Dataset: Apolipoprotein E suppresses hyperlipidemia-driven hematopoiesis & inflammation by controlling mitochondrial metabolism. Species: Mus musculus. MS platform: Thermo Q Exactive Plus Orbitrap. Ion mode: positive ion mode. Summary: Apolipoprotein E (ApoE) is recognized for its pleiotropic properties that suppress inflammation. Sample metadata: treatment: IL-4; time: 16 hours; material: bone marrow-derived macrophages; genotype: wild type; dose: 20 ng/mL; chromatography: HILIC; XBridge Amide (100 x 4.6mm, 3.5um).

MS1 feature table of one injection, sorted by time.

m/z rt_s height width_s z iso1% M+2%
146.0851 644 1.9e5 29 - - -
271.0636 646 2.9e5 13 - - -
188.1916 646 2.7e5 10 - - -
185.8092 646 2.5e5 16 - - -
691.4941 646 2.4e5 26 - - -
62.9818 646 2.4e5 11 - - -
105.4954 646 1.8e5 16 - - -
64.2552 646 1.8e5 10 - - -
670.0414 649 9.9e5 11 - - -
269.1610 649 5.9e5 10 - - -
105.0045 649 4.9e5 28 - - -
762.5197 649 3.8e5 24 - - -
674.5253 649 3.8e5 10 - - -
715.5275 649 3.4e5 11 - - -
64.0141 651 1.5e6 8 - - -
506.0360 651 1.4e6 13 - - -
588.0386 651 1.3e6 15 - - -
351.0193 651 1.2e6 41 - - -
597.5118 651 1.2e6 51 - - -
433.0290 651 1.1e6 39 - - -
731.9942 651 8.9e5 8 - - -
515.0386 651 7.9e5 39 - - -
639.0147 651 7.2e5 15 - - -
752.0419 651 5.8e5 15 - - -
269.0463 651 5.7e5 47 - - -
105.0468 651 5.6e5 15 - - -
626.9851 651 4.2e5 18 - - -
433.0436 651 3.9e5 23 - - -
474.0060 651 3.7e5 31 - - -
803.5201 651 3.7e5 23 - - -
797.5291 651 3.3e5 8 - - -
392.0274 651 2.4e5 16 - - -
216.0631 652 1.2e6 15 - - -
834.0461 652 4.8e5 11 - - -
544.4837 652 4.8e5 36 - - -
600.0180 652 4.4e5 90 - - -
838.5312 652 3.1e5 7 - - -
433.3389 652 2.0e5 11 - - -
567.9894 654 1.3e6 47 - - -
721.0175 654 1.0e6 20 - - -
790.4908 654 6.4e5 36 - - -
514.9755 654 6.0e5 10 - - -
667.9875 654 4.2e5 28 - - -
764.0226 654 3.7e5 41 - - -
409.1619 654 3.5e5 36 - - -
633.5243 654 2.7e5 11 - - -
639.5147 654 2.5e5 10 - - -
434.9849 654 2.5e5 41 - - -
104.9967 655 1.6e6 15 - - -
748.9879 655 1.5e6 49 2 65 -
585.4847 655 9.5e5 28 2 44 -
456.9655 655 7.0e5 26 - - -
679.0709 655 3.4e5 36 - - -
721.5176 655 3.3e5 11 - - -
650.4928 655 2.9e5 38 - - -
649.9914 657 1.3e6 21 - - -
871.9924 657 9.6e5 23 - - -
690.9919 657 9.5e5 16 - - -
772.9947 657 9.0e5 13 - - -
67.2485 657 8.9e5 15 - - -
268.8309 657 7.5e5 26 - - -
104.9521 657 6.6e5 72 - - -
556.5100 657 6.0e5 28 - - -
186.9661 657 6.0e5 57 - - -
527.4899 657 5.0e5 23 - - -
769.0005 657 3.4e5 42 - - -
350.9659 657 3.3e5 15 - - -
350.9268 657 2.4e5 11 - - -
79.0291 657 2.0e5 16 - - -
145.9529 657 1.9e5 47 - - -
667.4872 659 1.0e6 29 - - -
608.9904 659 9.4e5 24 - - -
104.9799 659 5.8e5 46 - - -
64.0102 659 5.7e5 29 - - -
568.4910 659 5.3e5 42 - - -
432.9647 659 5.2e5 29 - - -
105.0827 659 2.7e5 33 - - -
350.7534 659 2.6e5 24 - - -
244.0522 659 2.2e5 11 - - -
664.9969 659 1.8e5 7 - - -
813.9971 660 5.6e5 36 - - -
342.9521 660 3.2e5 8 - - -
156.9637 660 2.2e5 7 - - -
149.2512 660 1.9e5 28 - - -
105.0393 662 9.0e5 29 - - -
105.0459 662 8.4e5 46 - - -
64.0354 662 6.8e5 24 - - -
146.0128 662 4.9e5 21 - - -
105.0049 662 4.1e5 34 - - -
374.0365 662 3.6e5 7 - - -
268.9662 662 2.9e5 18 - - -
610.5147 664 1.5e6 15 2 43 -
255.0332 664 9.0e5 11 - - -
733.0342 664 6.0e5 8 - - -
721.4921 664 5.5e5 13 2 71 -
186.9778 664 5.3e5 51 - - -
803.4922 664 4.6e5 15 2 62 -
598.4882 664 4.4e5 8 2 68 -
119.0580 664 3.4e5 78 - - -
745.5010 664 3.2e5 13 - - -
233.0510 665 1.1e6 11 - - -
274.0272 665 1.0e6 11 - - -
487.0263 665 7.4e5 8 - - -
693.0196 665 7.3e5 13 - - -
747.0254 665 6.8e5 8 - - -
130.0499 665 6.5e5 11 - - -
569.0289 665 6.3e5 8 - - -
105.0334 665 5.8e5 13 - - -
651.0307 665 5.4e5 8 - - -
829.0287 665 5.0e5 11 - - -
469.3281 665 4.5e5 47 - - -
665.0216 665 4.2e5 10 - - -
844.4957 665 4.1e5 8 - - -
581.4948 665 4.0e5 10 - - -
60.2226 665 1.5e5 8 - - -
652.0181 667 9.4e5 15 2 41 -
775.0221 667 8.7e5 15 - - -
405.0234 667 8.5e5 7 - - -
383.0412 667 6.0e5 11 - - -
815.0369 667 5.2e5 7 - - -
361.0596 667 5.1e5 8 - - -
64.0221 667 4.4e5 8 - - -
897.5255 667 4.1e5 10 - - -
639.4908 667 3.7e5 13 - - -
540.4926 667 3.3e5 8 - - -
66.4450 667 2.8e5 46 - - -
190.0026 667 2.6e5 18 - - -
60.2234 667 2.2e5 8 - - -
433.3449 667 2.2e5 18 - - -
69.3343 667 1.4e5 7 - - -
105.0461 668 8.1e5 20 - - -
268.9508 668 4.5e5 18 - - -
788.5255 668 3.1e5 7 - - -
217.0057 668 2.8e5 42 - - -
656.9655 668 2.2e5 13 - - -
203.9730 668 2.2e5 20 - - -
266.9520 668 2.2e5 13 - - -
105.0386 670 9.4e5 15 - - -
351.0302 670 5.2e5 46 - - -
146.0128 670 5.1e5 15 - - -
105.0476 670 4.3e5 18 - - -
105.0010 670 4.1e5 54 - - -
622.4943 670 2.2e5 11 - - -
64.0695 670 2.0e5 29 - - -
649.9918 672 1.3e6 8 - - -
789.9894 672 1.3e6 10 1 25 -
702.9733 672 1.0e6 37 - - -
784.9760 672 7.8e5 41 - - -
186.9009 672 7.6e5 49 - - -
63.9970 672 6.7e5 47 - - -
268.9704 672 6.3e5 20 - - -
269.1604 672 5.4e5 15 - - -
872.4925 672 4.8e5 13 - - -
831.9926 672 3.3e5 21 - - -
773.4946 672 3.2e5 20 - - -
90.9767 672 2.9e5 33 - - -
75.5564 672 2.4e5 8 - - -
432.6669 672 2.2e5 20 - - -
680.9909 672 2.2e5 13 - - -
64.0179 673 1.7e6 13 - - -
538.9689 673 1.1e6 51 - - -
620.9709 673 9.3e5 47 - - -
432.9795 673 7.1e5 11 - - -
866.9776 673 6.4e5 13 - - -
187.0257 673 5.3e5 26 - - -
269.0508 673 5.1e5 26 - - -
64.0215 673 4.5e5 13 - - -
449.9820 673 4.0e5 18 - - -
271.0611 673 4.0e5 18 - - -
188.1909 673 3.9e5 10 - - -
691.4937 673 3.8e5 11 - - -
531.9853 673 2.2e5 29 - - -
105.4950 673 2.2e5 16 - - -
104.4929 673 2.0e5 18 - - -
63.7781 673 1.8e5 16 - - -
64.0185 675 7.2e5 13 - - -
721.5194 675 2.9e5 13 - - -
374.9626 677 1.6e6 41 - - -
67.2485 677 8.7e5 10 - - -
516.9870 677 7.7e5 44 - - -
269.0222 677 6.6e5 51 - - -
556.9947 677 4.6e5 47 - - -
228.9834 677 3.9e5 33 - - -
446.9835 678 1.5e6 7 - - -
364.9805 678 1.4e6 8 - - -
856.0117 678 1.4e6 7 - - -
528.9866 678 9.4e5 7 - - -
808.5137 678 6.9e5 5 - - -
270.9776 678 5.4e5 42 - - -
368.9731 678 4.1e5 13 - - -
253.0250 678 3.4e5 5 - - -
251.0324 678 3.1e5 51 - - -
380.0278 678 2.5e5 5 - - -
104.9967 680 1.1e6 31 - - -
705.0028 680 6.6e5 7 - - -
787.0057 680 4.7e5 7 - - -
285.0557 680 4.1e5 7 - - -
260.9961 680 3.9e5 8 - - -
540.9983 682 1.2e6 7 - - -
355.9938 682 9.7e5 8 - - -
